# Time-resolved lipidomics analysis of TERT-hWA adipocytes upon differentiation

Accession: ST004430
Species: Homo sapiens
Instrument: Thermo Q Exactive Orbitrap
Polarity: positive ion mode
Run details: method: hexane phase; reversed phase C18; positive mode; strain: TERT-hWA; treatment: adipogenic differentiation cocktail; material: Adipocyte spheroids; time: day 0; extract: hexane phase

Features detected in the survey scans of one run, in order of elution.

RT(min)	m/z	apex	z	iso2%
26.30	330.2642	5.0e4	-	-
26.30	281.2108	4.9e4	-	-
26.34	300.1810	5.0e4	-	-
26.39	290.1962	6.7e4	-	-
26.39	886.7678	4.5e4	-	-
26.43	555.4665	5.4e4	-	-
26.43	334.8375	5.4e4	-	-
26.52	560.4243	5.4e4	-	-
26.56	439.8725	5.9e4	-	-
26.61	402.8249	8.1e4	-	-
26.61	363.3111	5.0e4	-	-
26.61	300.1138	4.9e4	-	-
26.65	357.2041	4.7e4	-	-
26.65	297.2056	4.7e4	-	-
26.65	253.1206	4.4e4	-	-
26.69	427.8472	7.7e4	-	-
26.69	462.1471	5.6e4	-	-
26.69	833.2435	5.4e4	-	-
26.74	422.3269	1.7e5	-	-
26.74	562.5207	8.4e4	-	-
26.74	310.2006	6.9e4	-	-
26.74	628.1940	5.8e4	-	-
26.74	563.8224	5.5e4	-	-
26.74	268.1992	5.2e4	-	-
26.74	659.5138	5.1e4	-	-
26.78	391.2583	6.6e4	-	-
26.78	263.1638	5.1e4	-	-
26.83	276.1447	6.1e4	-	-
26.83	316.2122	5.5e4	-	-
26.83	364.1755	4.9e4	-	-
26.83	290.2775	4.9e4	-	-
26.87	281.2477	1.3e5	-	-
26.92	257.1903	1.5e5	-	-
26.92	260.1860	1.4e5	-	-
26.92	257.0999	8.0e4	-	-
26.92	293.2100	7.5e4	-	-
26.92	323.1824	5.1e4	-	-
26.96	310.2231	7.9e4	-	-
26.96	276.2620	5.0e4	-	-
27.00	400.8281	8.4e4	-	-
27.00	774.2742	6.7e4	-	-
27.05	513.4199	9.5e4	-	-
27.05	300.2170	5.8e4	-	-
27.05	468.8727	5.3e4	-	-
27.05	833.2429	5.1e4	-	-
27.09	281.1653	1.4e5	-	-
27.09	531.4781	8.4e4	-	-
27.09	334.3320	5.0e4	-	-
27.09	307.1521	4.8e4	-	-
27.13	372.3197	2.0e5	-	-
27.13	297.2792	8.4e4	-	-
27.13	538.1643	7.8e4	-	-
27.13	626.2129	7.5e4	-	-
27.13	585.4500	7.1e4	-	-
27.13	594.6025	6.6e4	-	-
27.13	292.1758	5.7e4	-	-
27.13	256.1625	5.7e4	-	-
27.18	386.9190	8.0e4	-	-
27.18	257.2115	6.3e4	-	-
27.18	336.2384	5.4e4	-	-
27.18	378.3215	4.8e4	-	-
27.18	258.2068	4.8e4	-	-
27.18	297.2058	4.7e4	-	-
27.18	536.8036	4.7e4	-	-
27.22	376.2334	8.5e4	-	-
27.22	613.1839	7.6e4	-	-
27.22	322.8688	6.2e4	-	-
27.22	288.2173	6.1e4	-	-
27.22	350.2179	4.8e4	-	-
27.27	255.1212	9.7e4	-	-
27.27	306.2428	6.6e4	-	-
27.27	298.2460	6.5e4	-	-
27.27	334.2953	5.3e4	-	-
27.27	301.9884	5.2e4	-	-
27.27	264.8530	4.8e4	-	-
27.27	278.1603	4.8e4	-	-
27.31	264.9101	7.5e4	-	-
27.31	267.2320	7.5e4	-	-
27.31	638.6570	7.0e4	-	-
27.31	520.4376	6.6e4	-	-
27.31	268.1993	5.7e4	-	-
27.31	374.2177	5.4e4	-	-
27.31	338.3422	5.3e4	-	-
27.36	302.1966	1.3e5	-	-
27.36	407.2796	8.5e4	-	-
27.36	389.2687	6.0e4	-	-
27.36	458.8443	4.8e4	-	-
27.40	315.2534	1.6e5	-	-
27.40	252.1890	1.1e5	-	-
27.40	761.2213	6.8e4	-	-
27.40	339.1785	6.6e4	-	-
27.40	323.1824	6.1e4	-	-
27.40	273.1390	6.1e4	-	-
27.40	391.3112	5.8e4	-	-
27.40	418.2438	5.8e4	-	-
27.40	460.3063	5.6e4	-	-
27.40	322.2957	5.2e4	-	-
27.40	335.2797	5.1e4	-	-
27.44	475.4155	2.0e5	1	-
27.44	304.1758	1.1e5	-	-
